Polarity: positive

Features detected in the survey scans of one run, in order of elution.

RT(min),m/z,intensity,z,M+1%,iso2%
3.62,160.979,3.0e0,-,-,-
3.64,119.959,2.1e1,-,-,-
3.64,185.987,1.7e1,-,-,-
3.64,159.969,1.3e1,-,-,-
3.64,165.980,8.1e0,-,-,-
3.67,135.968,2.0e1,-,-,-
3.67,126.970,1.9e1,-,-,-
3.67,187.924,1.7e1,-,-,-
3.67,118.961,1.4e1,-,-,-
3.67,153.958,1.2e1,-,-,-
3.69,158.001,1.1e1,-,-,-
3.69,201.008,7.1e0,-,-,-
3.69,127.969,5.1e0,-,-,-
3.71,385.835,1.5e1,-,-,-
3.71,211.426,9.1e0,-,-,-
3.72,223.065,1.3e1,-,-,-
3.72,153.128,8.1e0,-,-,-
3.72,184.917,6.1e0,-,-,-
3.74,185.923,1.3e1,-,-,-
3.74,161.975,8.3e0,-,-,-
3.76,267.895,1.9e1,-,-,-
3.76,110.974,1.2e1,-,-,-
3.77,109.970,1.5e1,-,-,-
3.77,108.515,1.1e1,-,-,-
3.79,184.928,1.1e1,-,-,-
3.79,263.892,7.8e0,-,-,-
3.81,298.856,1.4e1,-,-,-
3.83,128.954,2.3e1,-,-,-
3.83,179.065,1.0e1,-,-,-
3.84,102.506,1.4e1,-,-,-
3.86,155.970,9.1e0,-,-,-
3.88,380.839,2.1e1,-,-,-
3.88,109.974,1.0e1,-,-,-
3.89,382.843,2.0e1,-,-,-
3.89,147.940,1.4e1,-,-,-
3.91,184.924,1.1e1,-,-,-
3.93,153.960,1.1e1,-,-,-
3.94,112.016,1.4e1,-,-,-
3.94,188.974,7.7e0,-,-,-
3.98,155.003,1.9e1,-,-,-
3.98,119.956,1.7e1,-,-,-
3.98,201.004,7.1e0,-,-,-
3.98,100.472,6.9e0,-,-,-
4.00,185.986,2.2e1,-,-,-
4.01,161.966,1.0e1,-,-,-
4.03,110.978,1.1e1,-,-,-
4.06,267.894,1.7e1,-,-,-
4.06,386.832,1.4e1,-,-,-
4.06,103.966,9.9e0,-,-,-
4.06,146.956,8.1e0,-,-,-
4.06,293.882,8.1e0,-,-,-
4.06,244.888,6.1e0,-,-,-
4.08,383.838,1.8e1,-,-,-
4.08,153.956,1.4e1,-,-,-
4.08,341.820,9.9e0,-,-,-
4.08,211.426,8.4e0,-,-,-
4.08,387.840,8.1e0,-,-,-
4.10,126.969,1.8e1,-,-,-
4.10,155.002,1.8e1,-,-,-
4.10,302.863,1.3e1,-,-,-
4.10,149.932,1.3e1,-,-,-
4.10,236.936,1.3e1,-,-,-
4.10,100.078,7.5e0,-,-,-
4.11,185.921,1.3e1,-,-,-
4.11,118.960,1.2e1,-,-,-
4.11,258.892,5.1e0,-,-,-
4.13,266.891,9.1e0,-,-,-
4.15,108.961,2.4e1,-,-,-
4.15,112.959,2.3e1,-,-,-
4.15,159.970,1.8e1,-,-,-
4.15,189.927,1.2e1,-,-,-
4.17,124.955,1.2e1,-,-,-
4.18,281.046,1.8e1,-,-,-
4.18,439.767,6.1e0,-,-,-
4.22,163.038,1.7e1,-,-,-
4.22,235.963,1.3e1,-,-,-
4.22,117.930,1.2e1,-,-,-
4.23,119.954,2.1e1,-,-,-
4.23,102.012,9.1e0,-,-,-
4.23,165.979,8.1e0,-,-,-
4.27,109.513,6.1e0,-,-,-
4.28,118.964,1.0e1,-,-,-
4.28,171.147,8.1e0,-,-,-
4.32,185.983,2.0e1,-,-,-
4.32,391.287,1.5e1,-,-,-
4.32,153.958,1.2e1,-,-,-
4.34,386.841,2.1e1,-,-,-
4.34,116.966,1.6e1,-,-,-
4.35,223.062,1.2e1,-,-,-
4.35,155.969,9.1e0,-,-,-
4.37,112.016,2.4e1,-,-,-
4.37,126.970,1.4e1,-,-,-
4.37,442.087,1.2e1,-,-,-
4.39,184.930,2.4e1,-,-,-
4.39,155.001,1.8e1,-,-,-
4.39,124.959,1.7e1,-,-,-
4.39,301.853,1.5e1,-,-,-
4.40,114.972,2.0e1,-,-,-
4.40,385.839,1.2e1,-,-,-
4.40,153.126,1.1e1,-,-,-
4.42,119.958,1.9e1,-,-,-
4.44,185.921,1.9e1,-,-,-
4.44,108.517,1.4e1,-,-,-
4.44,189.919,1.1e1,-,-,-
4.45,156.990,1.4e1,-,-,-
4.45,102.951,9.7e0,-,-,-
4.49,109.967,1.8e1,-,-,-
4.49,118.963,1.6e1,-,-,-
4.49,380.837,1.6e1,-,-,-
4.49,306.891,1.2e1,-,-,-
4.51,300.857,1.6e1,-,-,-
4.51,144.961,1.3e1,-,-,-
4.51,383.836,1.2e1,-,-,-
4.52,184.925,1.6e1,-,-,-
4.52,119.961,1.4e1,-,-,-
4.52,109.513,5.8e0,-,-,-
4.54,100.956,1.8e1,-,-,-
4.54,117.932,1.5e1,-,-,-
4.54,128.032,8.5e0,-,-,-
4.56,179.072,9.1e0,-,-,-
4.57,281.057,1.5e1,-,-,-
4.57,283.050,9.1e0,-,-,-
4.57,171.152,6.1e0,-,-,-
4.59,102.506,1.4e1,-,-,-
4.59,285.907,9.1e0,-,-,-
4.61,267.895,1.4e1,-,-,-
4.62,147.060,1.4e1,-,-,-
4.68,267.899,1.6e1,-,-,-
4.68,211.429,1.1e1,-,-,-
4.68,146.954,9.1e0,-,-,-
4.71,178.985,2.1e1,-,-,-
4.71,181.927,1.3e1,-,-,-
4.71,260.883,1.0e1,-,-,-
4.71,377.839,9.5e0,-,-,-
4.73,153.959,1.6e1,-,-,-
4.74,109.970,1.5e1,-,-,-
4.74,313.906,1.3e1,-,-,-
4.74,131.973,8.1e0,-,-,-
4.76,112.957,2.4e1,-,-,-
4.76,243.887,1.4e1,-,-,-
4.76,378.839,1.2e1,-,-,-
4.78,304.856,1.6e1,-,-,-
4.78,391.288,1.0e1,-,-,-
4.81,109.970,1.5e1,-,-,-
4.83,124.959,2.3e1,-,-,-
4.83,188.972,1.5e1,-,-,-
4.86,178.990,2.2e1,-,-,-
4.86,185.925,2.0e1,-,-,-
4.90,408.013,2.5e1,-,-,-
4.91,223.064,2.3e1,-,-,-
4.91,485.974,2.3e1,-,-,-
4.93,171.969,2.3e1,-,-,-
4.93,482.973,2.3e1,-,-,-
4.93,177.053,2.1e1,-,-,-
4.97,297.079,2.2e1,-,-,-
4.97,128.030,6.1e0,-,-,-
4.98,465.958,2.4e1,-,-,-
5.00,224.066,2.4e1,-,-,-
5.00,386.137,2.1e1,-,-,-
5.00,483.957,1.2e1,-,-,-
5.03,147.935,1.5e1,-,-,-
5.03,281.048,1.3e1,-,-,-
5.07,178.992,1.8e1,-,-,-
5.10,158.003,1.9e1,-,-,-
5.10,116.969,1.4e1,-,-,-
5.12,301.858,1.7e1,-,-,-
5.12,223.988,1.1e1,-,-,-
5.14,124.956,1.6e1,-,-,-
5.15,559.198,2.2e1,-,-,-
5.17,109.966,1.6e1,-,-,-
5.17,181.924,1.4e1,-,-,-
5.17,179.069,9.1e0,-,-,-
5.19,184.923,1.7e1,-,-,-
5.19,101.043,9.1e0,-,-,-
5.19,244.894,6.1e0,-,-,-
5.19,165.986,5.1e0,-,-,-
5.20,153.957,2.0e1,-,-,-
5.20,189.927,1.1e1,-,-,-
5.20,308.888,8.1e0,-,-,-
5.22,386.834,1.2e1,-,-,-
5.22,313.898,1.1e1,-,-,-
5.25,281.053,1.8e1,-,-,-
5.25,109.970,1.8e1,-,-,-
5.25,155.968,1.4e1,-,-,-
5.25,383.838,1.4e1,-,-,-
5.25,243.892,1.4e1,-,-,-
5.25,109.513,7.5e0,-,-,-
5.25,165.983,7.1e0,-,-,-
5.27,102.954,1.2e1,-,-,-
5.27,161.970,1.0e1,-,-,-
5.29,124.961,1.4e1,-,-,-
5.29,171.153,4.1e0,-,-,-
5.31,211.432,9.1e0,-,-,-
5.32,267.893,1.8e1,-,-,-
5.32,302.858,1.5e1,-,-,-
5.32,153.127,1.0e1,-,-,-
5.32,236.935,8.1e0,-,-,-
5.32,170.102,6.1e0,-,-,-
5.34,119.958,2.3e1,-,-,-
5.34,158.001,1.8e1,-,-,-
5.34,149.934,1.7e1,-,-,-
5.34,382.839,1.5e1,-,-,-
5.34,208.946,1.1e1,-,-,-
5.36,119.961,1.6e1,-,-,-
5.39,272.872,8.3e0,-,-,-
5.41,153.127,1.0e1,-,-,-
5.41,102.011,7.1e0,-,-,-
5.41,221.079,7.1e0,-,-,-
5.42,188.975,1.1e1,-,-,-
5.44,592.175,2.1e1,-,-,-
5.44,189.926,1.3e1,-,-,-
5.44,211.427,8.1e0,-,-,-
5.46,391.286,1.3e1,-,-,-
5.46,384.834,1.1e1,-,-,-
5.48,124.960,1.7e1,-,-,-
5.48,160.973,7.0e0,-,-,-
5.49,381.832,1.2e1,-,-,-
5.51,142.951,1.4e1,-,-,-
5.51,110.977,1.3e1,-,-,-
5.53,300.859,1.8e1,-,-,-
5.53,241.892,9.1e0,-,-,-
5.53,441.757,8.1e0,-,-,-
5.53,106.905,6.1e0,-,-,-
5.56,103.963,1.4e1,-,-,-
5.56,575.189,1.3e1,-,-,-
5.56,385.840,9.8e0,-,-,-
5.58,156.988,2.0e1,-,-,-
5.58,108.512,1.2e1,-,-,-
5.58,410.769,7.1e0,-,-,-
5.59,100.962,2.5e1,-,-,-
5.59,380.843,1.2e1,-,-,-
5.59,109.514,6.1e0,-,-,-
5.65,117.932,1.5e1,-,-,-
5.65,144.963,1.4e1,-,-,-
5.65,179.992,7.1e0,-,-,-
5.68,313.900,1.7e1,-,-,-
5.68,299.072,5.1e0,-,-,-
5.70,178.993,2.1e1,-,-,-
5.70,301.860,1.9e1,-,-,-
5.70,131.974,6.1e0,-,-,-
5.70,100.290,6.1e0,-,-,-
5.71,159.968,2.0e1,-,-,-
5.71,153.958,1.9e1,-,-,-
5.71,155.968,1.3e1,-,-,-
5.71,109.509,7.1e0,-,-,-
5.73,108.962,2.4e1,-,-,-
5.73,126.966,1.5e1,-,-,-
5.73,149.939,1.5e1,-,-,-
5.75,119.957,2.3e1,-,-,-
5.75,207.065,1.5e1,-,-,-
5.75,241.887,1.1e1,-,-,-
5.75,118.963,9.0e0,-,-,-
5.75,100.397,7.1e0,-,-,-
5.76,158.003,1.9e1,-,-,-
5.76,110.974,1.5e1,-,-,-
5.76,187.983,8.5e0,-,-,-
5.78,149.933,1.9e1,-,-,-
5.78,260.880,1.4e1,-,-,-
5.80,147.945,2.2e1,-,-,-
5.80,111.966,1.3e1,-,-,-
5.80,100.303,8.1e0,-,-,-
5.80,449.773,7.1e0,-,-,-
5.80,797.500,6.1e0,-,-,-
5.82,181.926,1.6e1,-,-,-
5.82,223.056,7.1e0,-,-,-
5.83,256.852,9.1e0,-,-,-
5.83,379.834,5.1e0,-,-,-
5.85,241.883,1.0e1,-,-,-
5.87,108.961,2.4e1,-,-,-
5.87,111.972,9.9e0,-,-,-
5.88,100.866,9.1e0,-,-,-
5.90,185.984,2.4e1,-,-,-
5.90,243.885,1.8e1,-,-,-
5.92,267.888,2.0e1,-,-,-
5.92,294.860,1.0e1,-,-,-
5.93,116.967,2.2e1,-,-,-
5.95,109.968,1.9e1,-,-,-
5.95,444.754,6.1e0,-,-,-
5.95,195.988,5.6e0,-,-,-
5.97,241.877,1.2e1,-,-,-
5.97,179.065,1.1e1,-,-,-
5.99,155.002,2.5e1,-,-,-
5.99,109.512,1.1e1,-,-,-
5.99,127.036,5.1e0,-,-,-
6.04,117.932,1.4e1,-,-,-
6.04,258.877,1.3e1,-,-,-
6.07,314.897,6.1e0,-,-,-
6.09,149.939,1.7e1,-,-,-
6.09,236.939,1.1e1,-,-,-
6.10,313.905,1.5e1,-,-,-
6.10,155.966,1.5e1,-,-,-
6.10,263.897,7.1e0,-,-,-
6.10,208.938,6.1e0,-,-,-
6.12,146.956,1.2e1,-,-,-
6.12,103.961,1.0e1,-,-,-
6.14,153.128,1.4e1,-,-,-
6.14,252.858,9.1e0,-,-,-
6.16,158.002,1.7e1,-,-,-
6.16,156.966,1.2e1,-,-,-
6.16,102.963,1.0e1,-,-,-
6.16,244.896,8.1e0,-,-,-
6.16,111.519,5.1e0,-,-,-
6.17,153.960,2.2e1,-,-,-
6.17,301.856,1.6e1,-,-,-
6.17,260.887,1.4e1,-,-,-
6.17,128.036,1.2e1,-,-,-
6.17,144.965,1.1e1,-,-,-
6.17,149.026,9.6e0,-,-,-
6.19,302.857,1.7e1,-,-,-
6.21,189.930,1.9e1,-,-,-
6.21,100.423,9.1e0,-,-,-
6.24,108.960,2.4e1,-,-,-
6.24,304.852,1.6e1,-,-,-
6.24,223.987,1.5e1,-,-,-
6.26,300.851,1.4e1,-,-,-
6.27,207.065,1.4e1,-,-,-
6.27,161.970,1.1e1,-,-,-
6.29,119.960,2.1e1,-,-,-
6.31,159.967,1.7e1,-,-,-
6.31,236.941,1.2e1,-,-,-
6.31,183.920,1.0e1,-,-,-
6.31,112.517,1.0e1,-,-,-
6.31,441.759,8.8e0,-,-,-
6.33,156.991,1.7e1,-,-,-
6.33,100.051,4.1e0,-,-,-
6.34,243.884,2.2e1,-,-,-
6.34,108.515,1.6e1,-,-,-
6.34,100.930,5.5e0,-,-,-
6.36,142.992,2.4e1,-,-,-
6.36,257.852,8.9e0,-,-,-
6.38,116.970,1.4e1,-,-,-
6.39,245.876,1.1e1,-,-,-
6.41,159.966,1.9e1,-,-,-
6.41,313.899,1.4e1,-,-,-
6.41,195.914,1.2e1,-,-,-
6.41,133.930,1.0e1,-,-,-
6.41,171.148,7.2e0,-,-,-
6.43,149.932,1.6e1,-,-,-
6.44,126.967,1.9e1,-,-,-
6.44,124.959,1.5e1,-,-,-
6.44,118.964,1.4e1,-,-,-
6.44,111.519,1.4e1,-,-,-
6.46,223.061,9.1e0,-,-,-
6.48,241.880,1.5e1,-,-,-
6.48,313.903,1.5e1,-,-,-
6.50,144.963,1.3e1,-,-,-
6.51,158.003,2.1e1,-,-,-
6.51,270.866,1.0e1,-,-,-
6.51,272.873,8.1e0,-,-,-
6.53,153.957,2.0e1,-,-,-
6.53,118.957,1.2e1,-,-,-
6.53,278.896,8.1e0,-,-,-
6.55,243.886,2.2e1,-,-,-
6.55,299.867,1.0e1,-,-,-
6.55,111.970,1.0e1,-,-,-
6.55,296.865,8.1e0,-,-,-
6.56,201.011,1.0e1,-,-,-
6.56,100.305,8.1e0,-,-,-
6.56,100.253,7.1e0,-,-,-
6.58,110.978,1.3e1,-,-,-
6.58,171.150,1.2e1,-,-,-
6.58,161.967,9.3e0,-,-,-
6.58,308.883,9.1e0,-,-,-
6.61,145.929,2.2e1,-,-,-
6.61,183.927,1.3e1,-,-,-
6.63,101.913,3.0e0,-,-,-
6.65,109.514,9.1e0,-,-,-
6.67,116.969,1.3e1,-,-,-
6.67,313.896,1.1e1,-,-,-
6.68,159.964,2.0e1,-,-,-
6.68,163.111,6.1e0,-,-,-
6.70,300.857,1.3e1,-,-,-
6.72,103.958,1.1e1,-,-,-
6.73,149.933,1.8e1,-,-,-
6.73,101.347,6.1e0,-,-,-
6.77,306.888,1.7e1,-,-,-
6.78,142.961,2.0e1,-,-,-
6.78,299.872,1.0e1,-,-,-
6.80,178.989,2.2e1,-,-,-
6.80,116.967,2.1e1,-,-,-
6.80,391.281,1.5e1,-,-,-
6.80,257.851,1.2e1,-,-,-
6.80,161.973,1.1e1,-,-,-
6.80,236.937,1.0e1,-,-,-
6.82,241.885,1.7e1,-,-,-
6.82,250.856,1.1e1,-,-,-
6.82,101.067,1.0e1,-,-,-
6.82,211.431,8.1e0,-,-,-
6.84,100.809,4.1e0,-,-,-
6.85,103.965,1.3e1,-,-,-
6.85,100.409,1.0e1,-,-,-
6.85,165.984,8.7e0,-,-,-
6.85,449.771,7.1e0,-,-,-
6.87,404.764,1.0e1,-,-,-
6.89,201.005,1.0e1,-,-,-
6.89,254.854,8.1e0,-,-,-
6.90,243.884,2.4e1,-,-,-
6.90,119.957,2.1e1,-,-,-
6.90,153.131,8.1e0,-,-,-
6.92,274.872,7.0e0,-,-,-
